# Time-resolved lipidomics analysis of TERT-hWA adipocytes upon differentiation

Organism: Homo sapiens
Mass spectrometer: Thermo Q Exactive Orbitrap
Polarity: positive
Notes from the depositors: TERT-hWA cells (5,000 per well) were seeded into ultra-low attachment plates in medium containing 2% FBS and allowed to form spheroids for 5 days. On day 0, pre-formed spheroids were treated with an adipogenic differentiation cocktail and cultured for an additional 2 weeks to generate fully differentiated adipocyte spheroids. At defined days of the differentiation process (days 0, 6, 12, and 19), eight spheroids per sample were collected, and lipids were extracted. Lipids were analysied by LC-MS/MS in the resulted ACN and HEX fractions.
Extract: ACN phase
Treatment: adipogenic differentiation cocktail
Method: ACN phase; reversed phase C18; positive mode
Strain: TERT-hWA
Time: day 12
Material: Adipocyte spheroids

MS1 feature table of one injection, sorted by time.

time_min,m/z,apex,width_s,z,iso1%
6.26,282.8351,2.9e4,98,-,-
6.31,962.6357,1.5e5,19,1,71
6.31,967.5918,1.1e5,19,1,67
6.31,684.5631,1.0e5,8,-,-
6.31,990.6675,6.8e4,16,-,-
6.31,834.7664,3.3e4,75,-,-
6.31,576.8452,3.2e4,22,-,-
6.31,284.2225,3.1e4,19,-,-
6.31,486.7980,3.1e4,29,-,-
6.35,257.1364,2.6e4,24,-,-
6.39,748.5491,6.1e4,19,-,-
6.39,352.1030,2.9e4,67,-,-
6.44,640.5366,1.0e5,11,-,-
6.44,746.5337,5.0e4,24,-,-
6.44,376.3425,3.9e4,59,-,-
6.48,324.3265,3.4e4,13,-,-
6.48,368.8719,3.0e4,37,-,-
6.48,252.1811,2.9e4,45,-,-
6.48,672.7780,2.9e4,51,-,-
6.48,385.1540,2.8e4,32,-,-
6.53,531.3116,1.6e5,11,-,-
6.53,462.1472,2.5e4,24,-,-
6.57,596.5103,8.7e4,13,-,-
6.57,273.1389,3.0e4,45,-,-
6.57,257.0999,2.5e4,16,-,-
6.62,470.3639,1.5e5,40,1,33
6.62,604.4494,1.3e5,8,-,-
6.62,450.3375,1.0e5,11,-,-
6.62,572.8470,9.6e4,380,-,-
6.62,369.8882,7.8e4,353,-,-
6.62,564.8149,3.2e4,53,-,-
6.62,350.8224,3.0e4,37,-,-
6.62,391.2580,2.9e4,24,-,-
6.66,442.3319,1.7e5,45,1,41
6.66,692.8356,1.6e5,321,-,-
6.66,425.3057,1.0e5,51,1,38
6.66,337.2352,3.5e4,61,-,-
6.66,272.9450,3.2e4,90,-,-
6.70,552.4842,8.7e4,16,-,-
6.70,886.7691,3.4e4,21,-,-
